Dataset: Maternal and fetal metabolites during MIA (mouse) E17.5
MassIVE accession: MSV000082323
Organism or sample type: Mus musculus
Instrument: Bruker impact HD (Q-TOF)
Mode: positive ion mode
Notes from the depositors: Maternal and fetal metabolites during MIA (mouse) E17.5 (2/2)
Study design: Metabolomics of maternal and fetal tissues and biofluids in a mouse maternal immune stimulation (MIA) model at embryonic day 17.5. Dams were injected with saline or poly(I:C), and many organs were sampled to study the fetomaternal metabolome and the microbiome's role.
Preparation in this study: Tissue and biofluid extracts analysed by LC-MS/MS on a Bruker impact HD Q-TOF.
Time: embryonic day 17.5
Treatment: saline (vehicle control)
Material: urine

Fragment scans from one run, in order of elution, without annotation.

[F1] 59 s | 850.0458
strong (>30%): 807.9957 850.0421
medium (5-30%): 299.9287 655.9797 675.9784 809.0081
weak (<5%): 245.9295 317.9400 328.9753 452.9200 471.9608 523.9661 676.9828 807.9227

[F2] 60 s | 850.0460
strong (>30%): 807.9971 850.0498
medium (5-30%): 299.9286 431.9420 451.9658 563.9634 675.9724 807.9117 808.9916
weak (<5%): 317.9438 494.8344 543.9448 649.9346 663.9957

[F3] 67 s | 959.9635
strong (>30%): 922.0052 957.9752 959.9688
medium (5-30%): 321.9408 430.0032 481.9355 482.9828 557.7498 607.3243 843.8469 876.0087 886.8701 917.5536 956.6228

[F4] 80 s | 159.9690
strong (>30%): 141.9599 159.9680
medium (5-30%): 97.9670 100.0728 113.9623 114.9572 120.9518 128.9515 131.9646 131.9819 132.9789 136.9584 142.9909 152.9514

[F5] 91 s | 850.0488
strong (>30%): 807.9989
medium (5-30%): 218.8861 247.9352 675.9812 807.8143 807.8747 808.9954 850.0424
weak (<5%): 464.9154 543.9548 564.9719 655.9865 727.9585 810.0148

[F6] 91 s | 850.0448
strong (>30%): 807.9990 850.0537
medium (5-30%): 246.9204 320.9083 344.0866 359.9511 500.9979 675.9734 676.9957 809.0051
weak (<5%): 232.9790 245.9368 319.9370 431.9590

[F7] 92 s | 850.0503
strong (>30%): 808.0012 850.0451
medium (5-30%): 212.9158 676.0007 809.0003
weak (<5%): 175.0110 194.0027 247.0119 451.9613 543.9766 563.9460 692.8268 760.8338 808.2111

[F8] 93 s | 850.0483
strong (>30%): 807.9966
medium (5-30%): 245.9322 319.9306 583.9791 655.9731 675.9866 693.9869 808.9989 850.0460
weak (<5%): 317.9352 676.9766 720.8763 807.8119 809.9683

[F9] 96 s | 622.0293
strong (>30%): 622.0315
medium (5-30%): 218.9628 245.9352 245.9545 302.9258 331.9922 373.9812 393.9667 394.9718 413.9823 540.0048
weak (<5%): 241.9487 422.8994 457.9879

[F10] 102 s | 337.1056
strong (>30%): 337.1072
medium (5-30%): 124.9719 148.9949 178.0900 188.9465 204.8346 231.0000 264.9799 278.8854 278.9228 279.1907 295.0239 314.8487 335.2574

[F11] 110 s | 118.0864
strong (>30%): 118.0879
medium (5-30%): 78.9854

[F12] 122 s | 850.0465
strong (>30%): 808.0022 850.0438
medium (5-30%): 543.9669 655.9815 675.9824 753.0021 809.0131
weak (<5%): 156.0506 173.9938 232.9243 243.9406 260.9669 347.9742 738.7771

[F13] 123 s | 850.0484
strong (>30%): 808.0052
medium (5-30%): 543.9546 563.9596 583.9715 695.9960 807.8517 808.9969 850.0576
weak (<5%): 197.0185 431.9498 471.9565 501.0047 614.8942 675.9974

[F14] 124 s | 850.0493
strong (>30%): 807.9975
medium (5-30%): 299.9227 348.9787 472.0507 563.9644 675.9678 705.8008 809.0109 850.0447
weak (<5%): 153.0014 245.9335 250.9129 468.7016 542.5666

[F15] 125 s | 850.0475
strong (>30%): 807.9971 850.0427
medium (5-30%): 319.9344 655.9667 675.9823 695.9976 808.9993
weak (<5%): 124.8987 155.9784 245.9306 247.9258 658.9462 676.0278 808.0709

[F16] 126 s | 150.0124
strong (>30%): 150.0138
medium (5-30%): 81.9668 84.9602 99.0027 102.9667 103.9800 132.0418 132.9922 146.0273 147.0340
weak (<5%): 122.0184

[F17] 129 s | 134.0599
strong (>30%): 134.0589
medium (5-30%): 106.0657

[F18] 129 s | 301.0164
strong (>30%): 185.0817 221.0618 301.0162
medium (5-30%): 141.0267 153.0597 159.0828 176.0382 212.1190 220.0414 221.0366 223.0549 225.0252 233.0278 299.1028

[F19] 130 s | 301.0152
strong (>30%): 221.0576 301.0185
medium (5-30%): 125.0739 185.0808 186.0924 204.0321 219.0252 223.0233 229.9993 234.0134 246.0702 250.9419 251.0482 299.1417

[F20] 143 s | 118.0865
strong (>30%): 118.0869
medium (5-30%): 116.9721 118.0342 118.1224
weak (<5%): 117.1085

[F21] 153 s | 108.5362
strong (>30%): 86.0064 96.0001

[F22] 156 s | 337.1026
strong (>30%): 162.0556 337.1029
medium (5-30%): 121.0769 159.1005 162.0255 184.2128 189.0576 189.0876 199.1520 203.0246 209.1310 236.0294 242.0499 333.0469

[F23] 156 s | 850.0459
strong (>30%): 808.0019 850.0414
medium (5-30%): 808.9257 809.0099
weak (<5%): 246.0334 258.9863 272.1703 347.1208 411.9406 431.9560 635.9567 702.4987 807.8838 809.9406

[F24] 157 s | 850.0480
strong (>30%): 808.0051 850.0476
medium (5-30%): 230.9237 247.9361 563.9683 675.9825 688.4223 809.0076
weak (<5%): 217.0665 225.0273 277.0376 471.9716 552.0107 808.1976

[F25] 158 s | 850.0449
strong (>30%): 808.0009 850.0393
medium (5-30%): 182.0757 185.0694 227.9231 228.9067 431.9528 487.9947 657.3423 675.9772 682.6122 762.1705 808.9622 809.0045

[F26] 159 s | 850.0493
strong (>30%): 808.0002
medium (5-30%): 563.9522 675.9770 809.0072 850.0413
weak (<5%): 227.9293 243.9495 257.9559 431.9456 523.9601 538.0352 561.9575 675.8185 808.8826

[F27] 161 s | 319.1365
strong (>30%): 227.0884 319.1338
medium (5-30%): 84.9575 116.0713 158.0594 191.0883 192.0582 211.0852 228.0904 259.0479 273.0868 276.0827 316.9948 317.2870

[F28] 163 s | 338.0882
strong (>30%): 162.0543
medium (5-30%): 120.0799 163.0576 189.0831 336.1697
weak (<5%): 176.0691 226.0459 228.0143 232.0163 256.0042 274.0542 294.1827 310.0639 326.9903

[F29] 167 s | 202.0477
strong (>30%): 202.0494
medium (5-30%): 118.9998 126.0540 128.9536 137.0935 139.0019 144.0053 151.0379 169.1050 170.0493 178.9797 191.0567 191.9584
weak (<5%): 160.9998

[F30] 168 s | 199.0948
strong (>30%): 176.9774 199.0947
medium (5-30%): 83.0827 105.0335 106.9945 114.9718 131.9995 133.9499 155.9844 156.0855 157.9941 158.9647 168.0688 170.0210

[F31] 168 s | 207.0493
strong (>30%): 178.0500
medium (5-30%): 132.0449 179.0538 188.0355 207.0466
weak (<5%): 105.0346 115.0734 130.0298 133.0500 141.9136 160.0409 162.0578 180.0528 188.0083

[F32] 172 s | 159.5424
strong (>30%): 105.0333
medium (5-30%): 102.0855 107.0376 113.9898 116.0038 125.0041 131.9741 137.1131 139.0393 147.0165 150.0087 150.9837 156.0233 157.0393

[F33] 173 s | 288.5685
strong (>30%): 105.0342 180.0662 210.0431 228.0533 254.0328
medium (5-30%): 77.0364 106.0336 109.0727 127.0402 174.1240 192.0315 195.0646 214.0429 272.0348

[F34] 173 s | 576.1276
strong (>30%): 192.0340 254.0321 415.0839
medium (5-30%): 174.0257 210.0414 228.0509 236.0245 255.0363 272.0444 345.1114 346.1204 371.0870 397.0712 416.0830

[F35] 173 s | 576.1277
strong (>30%): 254.0354 415.0822
medium (5-30%): 174.0178 180.0670 192.0367 210.0422 228.0561 236.0208 272.0436 345.1087 371.0913 397.0703 416.0896 417.0872

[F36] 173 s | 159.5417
strong (>30%): 105.0334
medium (5-30%): 106.0356 113.9621 113.9876 128.9775 131.9765 131.9946 134.0609 142.0856 144.9984 147.9729 148.0368 155.0146 156.9721

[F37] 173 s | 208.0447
strong (>30%): 105.0327
medium (5-30%): 106.0340 138.9569 156.9775 169.0197 176.9813 179.0442 186.9589 192.0621 206.0470
weak (<5%): 106.0267 192.0341

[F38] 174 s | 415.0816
strong (>30%): 325.0628 413.0434
medium (5-30%): 106.0388 118.0664 150.9789 208.0058 237.0756 239.0887 240.0964 254.0369 268.0357 286.0537 326.0651 343.0732

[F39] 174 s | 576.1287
strong (>30%): 254.0351 415.0799
medium (5-30%): 180.0649 192.0333 210.0443 228.0544 236.0224 272.0464 345.1133 371.0876 397.0728 398.0733 416.0819
weak (<5%): 174.0179

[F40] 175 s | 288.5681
strong (>30%): 105.0339 180.0671 210.0431 228.0538 254.0324
medium (5-30%): 106.0364 174.0215 180.0387 192.0329 211.0494 232.0491 236.0244 255.0380 272.0527

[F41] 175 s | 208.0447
strong (>30%): 105.0328
medium (5-30%): 84.9575 96.0438 106.0353 119.0770 138.9638 147.0149 151.0100 160.0097 161.9993 179.0541 180.0376 187.0600 198.0484

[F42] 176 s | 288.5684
strong (>30%): 105.0334 180.0663 210.0429 228.0524
medium (5-30%): 106.0338 144.0103 162.0544 180.0261 192.0365 229.0725 236.0264 254.0356 272.0411 280.0069

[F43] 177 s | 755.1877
strong (>30%): 254.0361 397.0710 415.0803 576.1303
medium (5-30%): 174.0220 192.0365 210.0449 228.0553 236.0244 255.0399 272.0457 345.1149 416.0870 577.1328

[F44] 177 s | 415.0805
strong (>30%): 180.0631 208.0022 325.0644 413.0513
medium (5-30%): 105.0335 118.0654 150.9880 192.0370 228.0600 254.0347 286.0562 326.0681 343.0760 415.0760

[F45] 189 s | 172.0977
strong (>30%): 84.9613 150.0141 172.0937
medium (5-30%): 76.0408 97.0620 125.9834 149.0471 149.9397 154.0948 156.1055 161.0080 162.0087 168.0106 170.0195

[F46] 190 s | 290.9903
strong (>30%): 211.0321 290.9901
medium (5-30%): 105.0729 107.0653 186.1253 190.0779 230.0182 251.9794 257.0266 262.0295 267.0317 269.0490 284.0246 289.1301

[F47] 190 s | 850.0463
strong (>30%): 807.9973 850.0507
medium (5-30%): 266.9240 543.9655 563.9683 583.9674 789.0650 807.8206 807.9283 809.0023 809.9881
weak (<5%): 276.9739 655.9760 808.8471

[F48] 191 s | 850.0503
strong (>30%): 808.0066 809.0003 850.0515
medium (5-30%): 245.9356 452.9658 563.9628 583.9703 675.9800 807.9167
weak (<5%): 457.1129 482.0338 523.9514 655.9769 812.0281

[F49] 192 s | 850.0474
strong (>30%): 808.0032 850.0461
medium (5-30%): 675.9785 809.0047
weak (<5%): 310.0835 328.9649 368.9828 390.0023 621.9960 634.0494 808.8130 810.0139 846.1463 848.0491

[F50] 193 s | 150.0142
strong (>30%): 150.0141
medium (5-30%): 90.0813 99.0061 110.0074 122.0168 131.0862 132.0020 134.0547 146.0307

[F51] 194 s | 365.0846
strong (>30%): 365.0828
medium (5-30%): 90.0627 142.0173 189.0497 189.1520 190.0529 205.0224 222.0381 223.0165 241.0413 254.0243 320.9991 321.9929 356.1396

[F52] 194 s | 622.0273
strong (>30%): 622.0272
medium (5-30%): 159.0336 269.0319 278.0791 288.9306 289.0204 311.9521 351.9553 475.9865 540.0114 567.0402
weak (<5%): 199.0213 208.9601 299.0749

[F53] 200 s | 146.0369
strong (>30%): 91.0484 97.0125 102.0925 103.0528 113.9877 120.0818 122.0185 124.0165 127.9806 130.0495 140.0287 144.1543

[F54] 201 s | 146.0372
strong (>30%): 91.0599 97.0066 104.0068 113.0331 113.9870 122.0189 124.0092 126.9902 131.9942 133.9419 144.0358 146.0350

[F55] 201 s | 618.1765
strong (>30%): 425.1023
medium (5-30%): 206.0490 224.0580 250.0351 268.0516 286.0589 355.1402 426.1059
weak (<5%): 194.0776 368.0849 379.1010 381.1153 427.1118 443.1115

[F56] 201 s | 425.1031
strong (>30%): 224.0559 268.0504 425.1027
medium (5-30%): 188.0395 194.0819 195.0871 206.0502 232.0338 236.0914 250.0357 286.0588 355.1278 356.1377 381.1158

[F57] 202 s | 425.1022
strong (>30%): 181.0853 188.0407 206.0475 214.1058 224.0595 232.0350 236.0279 237.0234 250.0790 252.1517 254.0355 286.0620 320.0377 328.0770

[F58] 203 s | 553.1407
strong (>30%): 184.0374 360.0669
medium (5-30%): 119.0483 162.0604 209.0932 216.0697 284.0833 311.1327 361.0761 361.1069 379.0879 527.0038 527.4921 545.9598

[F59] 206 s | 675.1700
strong (>30%): 338.0852 351.1042
medium (5-30%): 162.0417 223.0935 231.1133 340.0887 345.1168 348.0514 360.0694 377.0553 385.1198 452.5353 532.4423 630.9954

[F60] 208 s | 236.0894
strong (>30%): 236.0889
medium (5-30%): 94.0354 99.9870 117.0592 119.0038 122.0256 143.1089 149.0754 163.1001 165.0721 172.0523 176.9992 223.0680 224.0697

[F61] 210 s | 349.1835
strong (>30%): 349.1819
medium (5-30%): 131.9786 156.1174 161.0134 169.0624 170.1069 177.9907 217.9891 235.1329 283.0492 330.1665 332.0775 347.1883
weak (<5%): 322.9492

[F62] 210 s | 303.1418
strong (>30%): 303.1400
medium (5-30%): 122.0266 130.0641 133.1000 156.1043 167.0801 171.0127 205.1002 213.0979 268.1733 278.0238 288.1403 292.1106 301.1420

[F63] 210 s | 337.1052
strong (>30%): 162.0561 164.0690
medium (5-30%): 127.1122 176.0799 181.0523 198.0935 215.1725 229.1647 296.6857 321.2053 327.0818 335.1180 335.1538 335.1941

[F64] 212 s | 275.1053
strong (>30%): 116.0701
medium (5-30%): 139.1158 160.0476 210.0483 212.1535 214.0498 228.0924 247.1041 248.1176 252.9972 256.1177 264.0404 275.1061
weak (<5%): 105.0665

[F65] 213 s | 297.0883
strong (>30%): 297.0906
medium (5-30%): 121.0290 149.0948 174.0512 175.1253 192.0956 192.9960 200.0263 201.0948 210.0778 212.9171 235.1069 262.8878 295.1254

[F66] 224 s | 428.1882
strong (>30%): 255.0650 428.1882
medium (5-30%): 248.1272 256.0698
weak (<5%): 137.0228 199.0748 203.0533 204.0898 249.1294 250.1448 253.1035 315.1932 385.1636 403.1773

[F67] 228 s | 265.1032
strong (>30%): 265.1063
medium (5-30%): 99.0401 99.9821 120.0819 124.0144 151.0651 166.0846 171.0309 188.0334 193.1044 193.1188 220.1350 254.1230 254.8632

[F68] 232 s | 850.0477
strong (>30%): 808.0030 850.0511
medium (5-30%): 183.9516 359.9435 515.6995 635.9643 675.9826 807.9395 809.0110 810.0054
weak (<5%): 189.0528 490.0474 569.2996 788.5699

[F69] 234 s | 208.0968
strong (>30%): 76.0389 105.0692 133.0633 208.0958
medium (5-30%): 106.0730
weak (<5%): 77.0405 91.0537 97.0634 113.9727 119.0678 149.0958 180.0556 185.0276 190.0901

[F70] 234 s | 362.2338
strong (>30%): 362.2296
medium (5-30%): 122.0957 126.0208 150.0238 201.1233 238.0668 344.2225
weak (<5%): 130.0546 135.1135 262.1030 265.1015 288.2191 312.0291 347.2865

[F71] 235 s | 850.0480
strong (>30%): 808.0020 850.0456
medium (5-30%): 675.9780 806.5579 807.8736 807.9348 808.1422 809.0060 841.4427
weak (<5%): 299.9313 443.9808 583.9653 627.7898 695.9735

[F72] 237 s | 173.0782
strong (>30%): 150.0146 173.0793
medium (5-30%): 102.9728 109.0636 110.9103 132.0051 133.9308 142.9713 148.0191 149.9394 156.0727 157.1202 160.0632 168.0301

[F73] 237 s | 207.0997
strong (>30%): 207.0995
medium (5-30%): 84.9557 105.0742 124.1242 125.9860 148.0426 155.0360 162.0076 181.0519 184.0785 186.0683 195.0466 196.0638 196.0988

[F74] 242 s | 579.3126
strong (>30%): 579.3115
medium (5-30%): 86.0985 124.0763 159.0900 207.0273 228.1332 230.0960 283.1383 297.1651 315.1629 399.1446 414.1819 414.2448 417.1031

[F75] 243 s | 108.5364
strong (>30%): 98.5115
medium (5-30%): 86.0116 87.0041 96.0085
weak (<5%): 96.3407

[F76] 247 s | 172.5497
strong (>30%): 131.0488
medium (5-30%): 84.9599 101.9615 103.0513 113.9608 113.9835 131.0140 132.0049 147.9701 149.9679 150.0074 154.0894 168.0160 169.0259

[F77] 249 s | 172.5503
strong (>30%): 131.0496 150.0133
medium (5-30%): 112.9611 113.9523 113.9908 130.9584 132.0039 132.0507 140.0321 144.0018 160.9862 162.0094 168.0210 170.0307

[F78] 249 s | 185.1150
strong (>30%): 131.0504 185.1172
medium (5-30%): 95.0841 97.1019 116.9688 117.9836 132.0513 144.9962 150.0048 160.9664 161.9856 163.1166 173.0246 181.1279

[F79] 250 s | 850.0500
strong (>30%): 807.9950 850.0453
medium (5-30%): 245.9366 431.9494 441.9948 543.9620 675.9822 691.6015 731.6497 807.8569 808.9404 809.0078 810.0128 811.0583

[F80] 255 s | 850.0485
strong (>30%): 808.0027 850.0462
medium (5-30%): 227.9271 297.9318 675.9659 694.0030 807.9288 809.0081
weak (<5%): 359.9409 451.9585 566.8256 623.2034 732.3406 807.6597

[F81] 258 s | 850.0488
strong (>30%): 808.0009 850.0403
medium (5-30%): 543.9506 627.9841 675.9859 693.9844 809.0098
weak (<5%): 451.9486 461.9522 488.5821 563.9734 635.9704 734.6115 807.6260

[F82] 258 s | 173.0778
strong (>30%): 150.0168 173.0784
medium (5-30%): 98.1049 102.9732 132.0024 145.0576 154.0899 155.0097

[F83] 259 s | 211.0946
strong (>30%): 81.0454 81.0712 89.0485 131.9732 133.0875 133.1442 165.9856 169.0919 186.9729 188.9972 201.0168 202.0024 205.0346 211.0962

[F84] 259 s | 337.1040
strong (>30%): 337.1081
medium (5-30%): 123.0353 186.1400 200.0778 255.0638 256.0735 275.1283 279.0901 284.0772 284.1239 302.0580 334.9619 335.0238 335.1479

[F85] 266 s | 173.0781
strong (>30%): 150.0159 173.0802
medium (5-30%): 84.9563 122.0186 126.9463 127.9988 130.9681 132.0052 152.0407 155.9751 160.9892 167.9470 168.0216
weak (<5%): 155.0830

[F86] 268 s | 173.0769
strong (>30%): 150.0160 173.0799
medium (5-30%): 122.0141 123.0252 125.9873 126.0660 130.9429 132.0023 135.0036 136.9303 138.0426 142.0276 152.0100 162.0072

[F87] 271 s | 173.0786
strong (>30%): 132.0031 150.0126 173.0768
medium (5-30%): 76.0405 77.0062 115.0630 122.0186 133.0087 147.0440 151.0010 151.0354 151.9335 156.9844 163.0281

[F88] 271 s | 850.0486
strong (>30%): 808.0023 850.0435
medium (5-30%): 212.9101 245.9414 248.9171 319.9343 675.9883 729.8945 809.0074
weak (<5%): 175.9956 240.9698 399.4544 505.1113 789.7102

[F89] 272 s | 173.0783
strong (>30%): 150.0140 173.0785
medium (5-30%): 84.9579 92.8997 122.0206 132.0041 138.0378 139.1081 148.0193 149.9355 151.0122 151.9393 152.9926 167.9473

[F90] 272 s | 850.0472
strong (>30%): 807.9931 809.0029 850.0473
medium (5-30%): 319.9333 320.9228 359.9532 367.0248 431.9479 563.9803 655.9720 675.9893 759.9999 807.9035 810.0103

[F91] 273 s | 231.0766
strong (>30%): 146.0597 174.0538 231.0732
medium (5-30%): 105.0452 119.0837 127.0745 128.0469 130.0654 166.9157 185.0723 206.9731 208.0994 213.1003 220.0813
